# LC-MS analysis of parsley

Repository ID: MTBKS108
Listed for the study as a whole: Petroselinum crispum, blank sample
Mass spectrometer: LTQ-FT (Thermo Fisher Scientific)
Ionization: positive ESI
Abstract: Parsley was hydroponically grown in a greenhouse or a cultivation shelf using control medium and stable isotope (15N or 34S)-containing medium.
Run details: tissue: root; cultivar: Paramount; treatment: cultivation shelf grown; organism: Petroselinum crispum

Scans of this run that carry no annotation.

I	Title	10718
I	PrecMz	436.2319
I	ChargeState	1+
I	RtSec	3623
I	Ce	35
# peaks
[217.2376, 6]
[290.1904, 32]
[300.2850, 6]
[318.2013, 45]
[418.3095, 100]

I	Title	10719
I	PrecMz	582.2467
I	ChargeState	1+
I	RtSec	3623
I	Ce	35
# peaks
[274.2161, 5]
[350.2799, 5]
[435.2552, 100]
[453.3505, 13]
[507.4454, 11]
[564.4127, 4]

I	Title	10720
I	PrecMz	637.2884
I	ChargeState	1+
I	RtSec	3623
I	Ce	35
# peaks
[198.9884, 8]
[216.1604, 16]
[233.1036, 9]
[250.0290, 6]
[316.2826, 12]
[318.2704, 4]
[344.3768, 5]
[345.3417, 10]
[404.2729, 19]
[455.4877, 4]
[472.3353, 54]
[473.4015, 24]
[490.3191, 72]
[491.3268, 13]
[508.0754, 4]
[575.4399, 4]
[601.4391, 5]
[619.3338, 100]

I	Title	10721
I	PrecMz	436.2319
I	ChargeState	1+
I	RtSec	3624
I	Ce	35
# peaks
[189.1008, 4]
[217.1644, 10]
[262.2242, 5]
[290.2277, 41]
[291.2346, 8]
[296.1116, 4]
[300.1950, 6]
[318.1735, 52]
[319.1740, 12]
[335.1827, 4]
[418.3280, 100]
[419.3023, 31]

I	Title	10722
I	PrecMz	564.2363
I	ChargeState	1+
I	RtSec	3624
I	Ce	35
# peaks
[289.2559, 5]
[343.2786, 5]
[417.2798, 5]
[435.2842, 100]
[489.2858, 23]
[546.3969, 11]

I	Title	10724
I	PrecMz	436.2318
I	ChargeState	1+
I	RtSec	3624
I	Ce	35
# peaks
[217.2640, 6]
[262.1501, 5]
[290.1807, 32]
[300.3416, 5]
[318.2119, 44]
[418.3281, 100]

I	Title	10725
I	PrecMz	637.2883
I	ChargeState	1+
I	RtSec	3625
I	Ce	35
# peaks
[199.1076, 10]
[216.0386, 16]
[233.1200, 8]
[250.1262, 8]
[316.2202, 11]
[344.4255, 6]
[345.3149, 9]
[404.3401, 16]
[427.3181, 4]
[455.2974, 5]
[472.3130, 54]
[473.3386, 23]
[490.2855, 71]
[491.3209, 14]
[508.1347, 5]
[575.5673, 5]
[601.4424, 5]
[619.3521, 100]

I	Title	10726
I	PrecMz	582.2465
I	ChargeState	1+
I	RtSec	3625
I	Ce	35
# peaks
[274.1541, 7]
[435.2827, 100]
[453.1558, 17]
[507.2962, 10]
[564.3120, 5]

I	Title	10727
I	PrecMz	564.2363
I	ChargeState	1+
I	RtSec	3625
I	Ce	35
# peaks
[289.1456, 6]
[343.3446, 5]
[417.2936, 5]
[435.2999, 100]
[489.3983, 21]
[546.3216, 10]

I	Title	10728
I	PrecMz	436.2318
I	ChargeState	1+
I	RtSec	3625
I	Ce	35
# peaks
[217.1225, 9]
[262.3039, 5]
[290.2090, 36]
[291.2591, 8]
[296.0804, 5]
[300.2334, 6]
[318.2059, 53]
[319.2400, 10]
[335.2119, 5]
[418.3290, 100]
[419.3270, 28]

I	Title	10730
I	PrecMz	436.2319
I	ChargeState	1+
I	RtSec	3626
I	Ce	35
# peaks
[217.2194, 8]
[290.1921, 38]
[300.3119, 6]
[318.1735, 46]
[418.3478, 100]

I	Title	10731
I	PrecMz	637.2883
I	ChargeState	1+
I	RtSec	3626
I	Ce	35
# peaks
[199.0845, 8]
[215.9860, 17]
[233.0324, 7]
[250.1098, 6]
[273.1607, 4]
[286.2489, 5]
[316.3160, 9]
[345.2281, 7]
[404.2775, 13]
[455.1618, 6]
[472.3364, 52]
[473.3266, 19]
[490.3398, 74]
[491.4024, 13]
[575.5743, 5]
[601.3901, 5]
[619.3519, 100]

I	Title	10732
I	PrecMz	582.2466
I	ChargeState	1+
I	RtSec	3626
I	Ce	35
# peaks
[274.1618, 6]
[435.2869, 100]
[453.1675, 17]
[507.3210, 11]
[564.2580, 6]

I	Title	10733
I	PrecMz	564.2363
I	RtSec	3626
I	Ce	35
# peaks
[289.2462, 6]
[343.2602, 6]
[417.2870, 5]
[435.2762, 100]
[489.3779, 22]
[546.3961, 11]

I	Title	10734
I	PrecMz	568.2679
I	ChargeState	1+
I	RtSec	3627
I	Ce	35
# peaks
[243.1412, 22]
[372.2742, 7]
[420.7197, 5]
[421.3250, 21]
[475.3170, 9]
[549.2521, 14]
[550.3008, 100]

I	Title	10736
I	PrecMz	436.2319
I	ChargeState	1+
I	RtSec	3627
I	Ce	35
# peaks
[217.1451, 8]
[262.2472, 4]
[290.3090, 33]
[300.2394, 5]
[318.2020, 40]
[418.3307, 100]

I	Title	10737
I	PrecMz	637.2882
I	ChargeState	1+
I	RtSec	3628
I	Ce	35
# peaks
[199.1340, 8]
[216.0302, 15]
[233.1831, 7]
[250.1518, 6]
[316.2098, 12]
[344.3887, 5]
[345.2880, 7]
[404.2538, 15]
[455.3698, 5]
[472.3180, 50]
[473.2724, 21]
[490.2817, 65]
[491.3203, 13]
[575.4776, 7]
[601.4729, 5]
[619.3676, 100]

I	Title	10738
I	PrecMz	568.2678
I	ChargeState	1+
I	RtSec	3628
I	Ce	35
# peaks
[243.2215, 20]
[372.3829, 5]
[421.2761, 24]
[475.3819, 7]
[550.2464, 100]

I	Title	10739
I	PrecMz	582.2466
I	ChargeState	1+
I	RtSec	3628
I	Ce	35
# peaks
[274.1660, 5]
[308.1379, 4]
[435.2572, 100]
[453.1699, 18]
[507.3104, 10]
[564.3270, 6]

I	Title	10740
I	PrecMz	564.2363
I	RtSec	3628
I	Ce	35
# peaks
[289.2102, 5]
[343.3035, 4]
[417.2742, 5]
[435.2601, 100]
[489.2629, 23]
[546.3622, 12]

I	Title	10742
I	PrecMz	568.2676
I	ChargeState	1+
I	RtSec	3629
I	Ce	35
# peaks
[243.1801, 22]
[372.3607, 6]
[421.2130, 25]
[475.4081, 8]
[549.4977, 11]
[550.3599, 100]

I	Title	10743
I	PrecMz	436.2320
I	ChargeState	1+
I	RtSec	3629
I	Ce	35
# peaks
[217.1178, 7]
[290.3502, 30]
[300.2832, 6]
[318.1671, 45]
[418.2971, 100]

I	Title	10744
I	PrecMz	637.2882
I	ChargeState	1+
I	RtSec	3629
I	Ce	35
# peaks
[199.0917, 9]
[216.1622, 14]
[233.0795, 8]
[250.1586, 6]
[286.1298, 4]
[316.2208, 8]
[345.2319, 10]
[404.2952, 14]
[455.3292, 5]
[472.3173, 46]
[473.3533, 21]
[490.3049, 67]
[491.3821, 13]
[575.5095, 8]
[601.3381, 4]
[619.3613, 100]

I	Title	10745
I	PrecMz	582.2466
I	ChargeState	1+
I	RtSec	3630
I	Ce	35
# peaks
[274.1213, 5]
[308.1648, 5]
[435.2947, 100]
[453.2348, 17]
[507.3775, 11]
[564.3345, 8]

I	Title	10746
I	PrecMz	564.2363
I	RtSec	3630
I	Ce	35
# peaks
[289.1393, 6]
[343.1917, 5]
[417.2576, 5]
[435.2845, 100]
[489.4027, 25]
[546.2964, 12]

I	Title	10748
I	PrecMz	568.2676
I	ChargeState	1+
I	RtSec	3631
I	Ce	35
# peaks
[243.1379, 20]
[372.4168, 6]
[421.3262, 23]
[475.2683, 8]
[549.7083, 15]
[550.3566, 100]

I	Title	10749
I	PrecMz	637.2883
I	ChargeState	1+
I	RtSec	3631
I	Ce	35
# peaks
[199.0788, 9]
[216.1407, 12]
[233.1077, 8]
[250.1414, 7]
[316.3424, 7]
[344.3509, 6]
[345.3275, 8]
[404.2409, 13]
[472.3115, 49]
[473.3884, 21]
[490.2979, 68]
[491.4017, 13]
[575.4293, 6]
[601.4090, 4]
[619.3740, 100]

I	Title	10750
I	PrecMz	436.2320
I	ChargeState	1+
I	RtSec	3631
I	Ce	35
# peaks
[217.1729, 7]
[290.2886, 31]
[300.2099, 4]
[318.1677, 44]
[418.2553, 100]

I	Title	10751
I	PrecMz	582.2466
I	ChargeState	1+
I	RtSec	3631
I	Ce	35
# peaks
[274.1020, 5]
[308.2446, 6]
[435.3079, 100]
[453.2169, 18]
[507.3634, 11]
[564.3802, 8]

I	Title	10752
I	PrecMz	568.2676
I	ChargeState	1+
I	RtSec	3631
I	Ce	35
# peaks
[243.1533, 19]
[372.3751, 4]
[421.2657, 20]
[475.2951, 6]
[550.3170, 100]
[551.3751, 17]

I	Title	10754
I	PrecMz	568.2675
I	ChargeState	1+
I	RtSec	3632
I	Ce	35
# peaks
[243.2344, 18]
[372.3653, 5]
[421.2736, 19]
[475.3547, 7]
[550.2787, 100]

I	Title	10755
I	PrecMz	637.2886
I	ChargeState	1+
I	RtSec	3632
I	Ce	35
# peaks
[199.0930, 8]
[216.0883, 17]
[233.1837, 7]
[250.1486, 7]
[286.2107, 4]
[316.2219, 10]
[344.3519, 4]
[345.2172, 12]
[404.3695, 15]
[472.3648, 54]
[473.4333, 20]
[490.3033, 69]
[491.3315, 15]
[508.2955, 4]
[575.5015, 5]
[601.4318, 5]
[619.3408, 100]

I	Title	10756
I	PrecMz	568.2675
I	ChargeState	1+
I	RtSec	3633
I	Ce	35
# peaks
[243.1855, 21]
[372.3203, 5]
[421.2950, 24]
[475.3499, 7]
[550.3195, 100]
[551.3115, 16]

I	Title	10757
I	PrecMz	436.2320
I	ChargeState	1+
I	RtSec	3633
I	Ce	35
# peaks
[217.1841, 7]
[290.1820, 33]
[300.2437, 5]
[306.3162, 4]
[318.2707, 46]
[417.3385, 11]
[418.3476, 100]

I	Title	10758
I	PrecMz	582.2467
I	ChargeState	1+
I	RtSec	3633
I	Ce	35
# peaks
[274.1868, 4]
[306.0807, 5]
[308.2322, 8]
[360.2822, 4]
[435.2873, 100]
[453.1620, 21]
[507.3956, 14]
[564.3364, 14]

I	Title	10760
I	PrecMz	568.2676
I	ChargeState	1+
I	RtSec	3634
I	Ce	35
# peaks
[243.2538, 19]
[372.3411, 6]
[421.2632, 22]
[475.3344, 7]
[550.2827, 100]

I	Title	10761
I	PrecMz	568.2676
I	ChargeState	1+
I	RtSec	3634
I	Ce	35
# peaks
[243.1483, 18]
[372.3065, 4]
[421.2346, 21]
[475.3439, 6]
[550.3030, 100]
[551.3984, 9]

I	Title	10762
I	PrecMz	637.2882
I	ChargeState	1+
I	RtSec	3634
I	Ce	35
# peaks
[199.1048, 9]
[216.1333, 15]
[233.0310, 7]
[250.1645, 6]
[316.3362, 12]
[345.1967, 9]
[404.2534, 15]
[455.4079, 7]
[472.3322, 50]
[473.3499, 20]
[490.2828, 73]
[491.3047, 12]
[508.3615, 5]
[575.5284, 5]
[601.3658, 5]
[619.3215, 100]

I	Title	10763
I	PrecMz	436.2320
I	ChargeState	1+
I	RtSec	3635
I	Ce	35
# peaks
[217.1896, 7]
[290.2999, 34]
[296.1234, 4]
[300.3512, 5]
[306.1829, 6]
[318.1956, 48]
[335.1730, 4]
[418.3637, 100]

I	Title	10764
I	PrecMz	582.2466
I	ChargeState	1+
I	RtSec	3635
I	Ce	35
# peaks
[274.0745, 7]
[306.0224, 8]
[308.2006, 10]
[324.1816, 7]
[350.1799, 5]
[360.3076, 6]
[435.2935, 100]
[453.2111, 24]
[507.3078, 12]
[563.5125, 6]
[564.3204, 19]

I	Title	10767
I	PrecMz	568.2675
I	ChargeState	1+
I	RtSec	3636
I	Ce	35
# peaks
[243.2286, 20]
[421.2622, 21]
[422.4114, 5]
[475.3210, 6]
[550.3063, 100]
[551.3178, 26]

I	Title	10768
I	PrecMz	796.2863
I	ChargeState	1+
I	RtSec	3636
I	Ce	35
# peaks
[291.2734, 4]
[451.3673, 6]
[469.2637, 5]
[523.3298, 6]
[546.2804, 8]
[563.2189, 4]
[564.3064, 17]
[574.2970, 23]
[575.2714, 4]
[592.2249, 49]
[649.3497, 100]
[667.3212, 95]
[721.3682, 13]
[778.4306, 14]

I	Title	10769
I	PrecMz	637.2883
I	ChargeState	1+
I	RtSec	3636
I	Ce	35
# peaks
[199.1156, 8]
[216.1025, 13]
[233.1258, 5]
[250.1252, 8]
[316.3367, 9]
[345.3008, 11]
[404.3713, 14]
[455.3500, 8]
[472.3277, 51]
[473.4345, 22]
[490.2779, 70]
[491.4316, 14]
[619.3625, 100]

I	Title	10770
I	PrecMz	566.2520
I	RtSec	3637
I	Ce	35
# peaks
[247.2545, 4]
[271.1065, 5]
[272.1731, 4]
[320.0896, 7]
[401.2992, 6]
[419.3329, 15]
[435.4237, 5]
[436.3110, 16]
[437.3926, 13]
[473.2645, 4]
[490.2718, 4]
[491.4301, 7]
[547.6808, 12]
[548.3174, 100]

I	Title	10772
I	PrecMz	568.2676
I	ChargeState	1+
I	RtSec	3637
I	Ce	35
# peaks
[243.1261, 21]
[372.2566, 6]
[421.2568, 23]
[475.3130, 8]
[550.2529, 100]

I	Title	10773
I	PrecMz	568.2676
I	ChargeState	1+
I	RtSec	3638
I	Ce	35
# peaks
[243.2184, 21]
[421.3156, 23]
[475.3226, 6]
[550.3199, 100]
[551.3173, 22]

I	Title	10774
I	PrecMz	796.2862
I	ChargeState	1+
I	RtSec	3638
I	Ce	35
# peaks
[291.2440, 4]
[451.2211, 6]
[469.2464, 5]
[523.3929, 6]
[546.2957, 8]
[563.4383, 5]
[564.3310, 15]
[574.3284, 25]
[592.3601, 38]
[649.3543, 100]
[667.2811, 88]
[721.2977, 13]
[778.4721, 10]

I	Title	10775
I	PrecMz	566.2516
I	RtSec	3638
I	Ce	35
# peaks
[247.2497, 5]
[259.2927, 5]
[320.2126, 7]
[388.3586, 4]
[419.2706, 18]
[435.3950, 4]
[436.2648, 13]
[437.2486, 14]
[473.3088, 4]
[490.3052, 4]
[491.3356, 7]
[548.2541, 100]

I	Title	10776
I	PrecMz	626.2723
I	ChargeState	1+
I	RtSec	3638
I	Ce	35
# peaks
[274.1256, 6]
[401.3007, 4]
[419.3145, 23]
[479.2843, 100]
[497.2867, 23]
[551.4542, 15]
[566.3103, 6]
[608.4731, 6]

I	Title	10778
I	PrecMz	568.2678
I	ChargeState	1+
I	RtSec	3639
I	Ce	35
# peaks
[243.1902, 23]
[372.3876, 6]
[421.2402, 24]
[475.2863, 9]
[549.5718, 15]
[550.3246, 100]

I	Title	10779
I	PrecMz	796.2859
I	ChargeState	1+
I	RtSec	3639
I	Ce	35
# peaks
[451.2895, 7]
[523.3637, 6]
[546.3049, 10]
[563.5302, 5]
[564.3503, 13]
[574.2457, 25]
[592.2786, 49]
[649.3630, 100]
[650.2936, 6]
[667.3524, 100]
[721.3532, 13]
[778.4204, 9]

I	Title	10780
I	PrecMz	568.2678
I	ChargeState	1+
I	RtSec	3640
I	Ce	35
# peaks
[243.1750, 19]
[372.3151, 4]
[421.3137, 22]
[475.3135, 8]
[550.2712, 100]
[551.3232, 11]

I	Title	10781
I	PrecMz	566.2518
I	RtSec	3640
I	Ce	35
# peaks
[191.1352, 5]
[247.1641, 6]
[259.2986, 6]
[271.2004, 5]
[320.0922, 7]
[388.3676, 4]
[401.3279, 4]
[419.2851, 20]
[436.2736, 13]
[437.2908, 17]
[490.2975, 5]
[491.3539, 7]
[548.2938, 100]

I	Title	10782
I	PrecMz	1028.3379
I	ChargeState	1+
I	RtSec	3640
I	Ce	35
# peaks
[404.3787, 7]
[532.2604, 11]
[538.2526, 12]
[566.2308, 5]
[607.3597, 42]
[661.2796, 7]
[718.3054, 9]
[736.3770, 38]
[806.3507, 10]
[812.4399, 5]
[863.5007, 7]
[881.3533, 34]
[899.4242, 27]
[935.3931, 8]
[953.4232, 7]
[966.5164, 9]
[992.5085, 7]
[1010.4056, 100]

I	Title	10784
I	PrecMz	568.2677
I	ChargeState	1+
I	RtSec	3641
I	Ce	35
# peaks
[243.1817, 24]
[372.3751, 4]
[421.3367, 24]
[439.3411, 4]
[475.2986, 9]
[549.5557, 19]
[550.3102, 100]

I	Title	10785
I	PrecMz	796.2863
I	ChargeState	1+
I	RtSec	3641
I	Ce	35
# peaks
[451.2602, 6]
[523.4016, 5]
[546.3505, 9]
[564.3365, 12]
[574.3154, 23]
[575.2766, 5]
[592.2634, 46]
[649.3235, 91]
[667.3483, 100]
[721.3011, 13]
[778.4278, 9]

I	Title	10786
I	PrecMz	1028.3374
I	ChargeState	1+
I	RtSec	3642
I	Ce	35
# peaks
[404.3295, 6]
[532.2380, 13]
[538.2222, 13]
[566.2629, 7]
[607.2555, 36]
[661.3110, 6]
[673.2598, 5]
[718.3948, 10]
[736.3392, 38]
[806.4152, 8]
[863.4615, 6]
[881.4745, 30]
[899.3732, 20]
[935.2925, 9]
[953.3439, 7]
[966.5197, 8]
[992.4681, 6]
[1010.4559, 100]

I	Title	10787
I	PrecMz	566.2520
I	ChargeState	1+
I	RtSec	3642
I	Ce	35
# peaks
[191.1186, 6]
[247.2586, 8]
[259.1623, 7]
[271.1489, 5]
[272.1896, 4]
[320.0571, 11]
[387.2740, 4]
[388.2811, 6]
[419.2042, 23]
[436.2828, 10]
[437.3722, 23]
[473.3502, 6]
[490.3872, 4]
[491.3252, 7]
[547.8216, 16]
[548.4258, 100]

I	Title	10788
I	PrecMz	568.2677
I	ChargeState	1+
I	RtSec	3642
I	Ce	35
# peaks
[243.1657, 18]
[372.2655, 5]
[421.2543, 24]
[422.3133, 4]
[439.1564, 5]
[475.2917, 7]
[550.3091, 100]
[551.3843, 21]

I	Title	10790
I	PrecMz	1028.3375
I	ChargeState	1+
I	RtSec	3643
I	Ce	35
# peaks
[404.2422, 6]
[532.2811, 14]
[538.3026, 12]
[598.1948, 5]
[607.2382, 37]
[661.2914, 6]
[673.4597, 5]
[718.4299, 12]
[736.4286, 42]
[806.3275, 7]
[863.4244, 6]
[881.3799, 36]
[899.4421, 24]
[935.3481, 9]
[953.4028, 6]
[966.6047, 8]
[992.5042, 8]
[1010.4543, 100]

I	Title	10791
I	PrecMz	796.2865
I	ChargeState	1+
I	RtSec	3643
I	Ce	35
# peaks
[451.3530, 8]
[505.3794, 5]
[523.3686, 4]
[546.2905, 10]
[564.3279, 11]
[574.3340, 26]
[575.3962, 5]
[592.2823, 55]
[649.3625, 79]
[650.3267, 5]
[667.3093, 100]
[721.2979, 12]
[778.4425, 8]

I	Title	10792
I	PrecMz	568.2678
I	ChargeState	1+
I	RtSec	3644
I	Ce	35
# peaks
[243.1638, 24]
[372.3885, 6]
[420.4777, 7]
[421.3024, 21]
[438.2680, 4]
[439.2539, 9]
[475.4052, 10]
[549.5735, 42]
[550.3356, 100]

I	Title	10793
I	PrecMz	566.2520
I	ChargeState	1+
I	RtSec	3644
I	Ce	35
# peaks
[190.9997, 4]
[247.2872, 6]
[259.2383, 6]
[271.1700, 5]
[320.1202, 10]
[387.4653, 5]
[401.3047, 5]
[419.2542, 24]
[436.3350, 8]
[437.3365, 25]
[473.3068, 5]
[491.4206, 9]
[548.2993, 100]

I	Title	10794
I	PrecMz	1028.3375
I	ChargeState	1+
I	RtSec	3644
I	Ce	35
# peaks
[404.3428, 7]
[532.2141, 15]
[538.2220, 16]
[566.2641, 6]
[607.2750, 41]
[661.3004, 6]
[718.3633, 8]
[736.3055, 41]
[737.2874, 9]
[806.3136, 10]
[881.3934, 33]
[882.5332, 6]
[899.3698, 25]
[935.3514, 8]
[953.3945, 7]
[992.5293, 8]
[1010.4536, 100]
[1011.5696, 25]

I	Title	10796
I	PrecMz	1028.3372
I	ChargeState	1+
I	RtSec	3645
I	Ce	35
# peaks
[404.4055, 6]
[532.2218, 13]
[538.2448, 12]
[566.3463, 6]
[607.3094, 37]
[661.3211, 7]
[673.3961, 6]
[718.4332, 11]
[736.3365, 40]
[806.2825, 8]
[863.4294, 5]
[881.4059, 34]
[899.3916, 22]
[935.4602, 7]
[953.2825, 8]
[966.5979, 6]
[992.4424, 7]
[1010.4615, 100]

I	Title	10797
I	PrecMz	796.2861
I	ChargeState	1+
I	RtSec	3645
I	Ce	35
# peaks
[451.3306, 5]
[505.1707, 5]
[523.2998, 4]
[546.2973, 5]
[564.4262, 9]
[574.2881, 22]
[575.3184, 6]
[592.2845, 58]
[649.3780, 61]
[650.4779, 6]
[667.3054, 100]
[721.4022, 13]
[778.4290, 9]

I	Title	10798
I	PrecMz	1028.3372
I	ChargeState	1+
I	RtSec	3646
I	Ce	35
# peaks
[404.3720, 9]
[532.3125, 14]
[538.2694, 11]
[607.2964, 40]
[608.3768, 7]
[718.4027, 10]
[736.3225, 43]
[737.3844, 9]
[881.3888, 37]
[882.4805, 8]
[899.3988, 22]
[900.4919, 6]
[935.3441, 8]
[953.3639, 6]
[966.5659, 9]
[992.4219, 8]
[1010.4307, 100]
[1011.5333, 27]

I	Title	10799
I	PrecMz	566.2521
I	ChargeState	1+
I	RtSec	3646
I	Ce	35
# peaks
[247.1997, 5]
[259.2011, 6]
[271.0709, 6]
[320.0755, 8]
[387.3260, 4]
[388.3980, 5]
[401.2203, 5]
[419.3098, 21]
[436.2533, 8]
[437.2497, 23]
[473.4006, 6]
[491.3568, 9]
[548.2523, 100]

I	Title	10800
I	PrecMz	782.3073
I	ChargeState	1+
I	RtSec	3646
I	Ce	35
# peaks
[274.2585, 5]
[277.2005, 8]
[285.0769, 4]
[302.2104, 7]
[359.2305, 11]
[377.2054, 21]
[488.2867, 5]
[506.2513, 22]
[509.3257, 5]
[525.3353, 23]
[578.3253, 6]
[635.3743, 7]
[653.4031, 100]
[707.3492, 4]
[764.4433, 16]

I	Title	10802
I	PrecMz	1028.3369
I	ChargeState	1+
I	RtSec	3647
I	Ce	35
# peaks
[404.3578, 7]
[532.3227, 10]
[538.3278, 13]
[566.2734, 6]
[607.3060, 33]
[641.2430, 5]
[661.4214, 7]
[718.3557, 10]
[736.4101, 38]
[806.3723, 6]
[863.4075, 5]
[881.4279, 31]
[899.3499, 21]
[935.3939, 6]
[953.4353, 7]
[966.7097, 7]
[992.5610, 5]
[1010.4832, 100]

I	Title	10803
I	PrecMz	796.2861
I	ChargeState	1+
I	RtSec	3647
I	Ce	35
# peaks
[417.2007, 4]
[505.3939, 7]
[523.3843, 4]
[546.4037, 5]
[564.2648, 6]
[574.3145, 15]
[575.2658, 5]
[592.2836, 55]
[649.3649, 44]
[650.3192, 6]
[667.3121, 100]
[721.3528, 14]
[778.4219, 7]

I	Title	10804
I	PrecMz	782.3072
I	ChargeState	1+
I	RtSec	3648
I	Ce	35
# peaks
[277.2790, 7]
[302.1129, 10]
[359.2015, 11]
[377.2407, 21]
[506.2431, 18]
[509.3917, 4]
[525.3507, 27]
[578.2702, 5]
[635.4298, 6]
[653.3616, 100]
[707.2379, 5]
[764.4875, 14]

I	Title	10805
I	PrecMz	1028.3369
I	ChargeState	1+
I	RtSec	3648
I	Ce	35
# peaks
[404.2850, 7]
[532.2346, 14]
[538.3152, 12]
[566.3093, 6]
[607.2740, 38]
[661.3284, 7]
[673.3414, 7]
[718.3641, 7]
[736.3186, 40]
[806.3777, 7]
[881.3853, 32]
[882.5487, 7]
[899.3458, 25]
[935.4301, 7]
[953.3427, 7]
[966.5706, 7]
[1010.5122, 100]
[1011.5178, 21]

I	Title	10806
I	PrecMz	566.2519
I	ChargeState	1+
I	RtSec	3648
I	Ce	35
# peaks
[271.0893, 8]
[272.1602, 4]
[320.0758, 7]
[388.2837, 6]
[401.2492, 5]
[419.2869, 26]
[436.4771, 11]
[437.2885, 23]
[473.3630, 5]
[491.3804, 8]
[548.2493, 100]
